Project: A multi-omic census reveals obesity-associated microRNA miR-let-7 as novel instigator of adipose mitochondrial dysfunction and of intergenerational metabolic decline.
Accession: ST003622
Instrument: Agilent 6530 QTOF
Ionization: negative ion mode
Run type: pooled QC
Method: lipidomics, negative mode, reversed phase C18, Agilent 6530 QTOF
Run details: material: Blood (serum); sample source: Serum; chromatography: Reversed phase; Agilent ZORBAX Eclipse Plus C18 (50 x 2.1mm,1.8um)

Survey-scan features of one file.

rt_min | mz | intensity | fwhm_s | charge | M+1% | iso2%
2.05 | 306.027 | 1.1e3 | 14 | - | - | -
2.06 | 59.099 | 1.5e3 | 1 | - | - | -
2.06 | 353.205 | 1.1e3 | 2 | - | - | -
2.06 | 469.028 | 1.6e3 | 32 | - | - | -
2.06 | 159.977 | 1.1e3 | 7 | - | - | -
2.07 | 218.007 | 2.1e3 | 148 | - | - | -
2.08 | 240.059 | 1.2e3 | 5 | - | - | -
2.08 | 134.866 | 1.1e3 | 20 | - | - | -
2.08 | 155.001 | 9.1e2 | 5 | - | - | -
2.08 | 314.080 | 1.1e3 | 7 | - | - | -
2.12 | 473.212 | 1.9e3 | 7 | - | - | -
2.12 | 376.104 | 1.0e3 | 5 | - | - | -
2.12 | 467.193 | 9.4e2 | 6 | - | - | -
2.13 | 385.190 | 1.1e3 | 6 | - | - | -
2.13 | 224.024 | 1.2e3 | 5 | - | - | -
2.14 | 397.226 | 9.7e2 | 9 | - | - | -
2.14 | 373.010 | 9.4e2 | 8 | - | - | -
2.14 | 225.003 | 1.7e3 | 10 | - | - | -
2.14 | 171.098 | 9.3e2 | 4 | - | - | -
2.14 | 310.208 | 2.1e3 | 7 | - | - | -
2.15 | 384.312 | 1.5e3 | 9 | 1 | 36 | -
2.15 | 363.175 | 1.0e3 | 6 | - | - | -
2.15 | 620.999 | 9.3e2 | 19 | - | - | -
2.15 | 217.122 | 1.1e3 | 5 | - | - | -
2.16 | 256.235 | 1.0e3 | 5 | - | - | -
2.17 | 59.099 | 1.4e3 | 12 | - | - | -
2.17 | 224.026 | 1.2e3 | 7 | - | - | -
2.20 | 113.071 | 1.5e3 | 2 | - | - | -
2.21 | 197.962 | 1.2e3 | 2 | - | - | -
2.21 | 276.990 | 1.4e3 | 4 | - | - | -
2.22 | 146.969 | 9.2e2 | 10 | - | - | -
2.23 | 423.148 | 9.7e2 | 15 | - | - | -
2.23 | 299.260 | 1.1e3 | 1 | - | - | -
2.24 | 158.938 | 9.5e2 | 28 | - | - | -
2.25 | 138.020 | 9.2e2 | 13 | - | - | -
2.26 | 121.033 | 9.4e2 | 6 | - | - | -
2.26 | 299.257 | 1.4e3 | 6 | - | - | -
2.26 | 159.976 | 1.5e3 | 11 | - | - | -
2.26 | 276.995 | 1.4e3 | 1 | - | - | -
2.27 | 233.028 | 1.3e3 | 14 | - | - | -
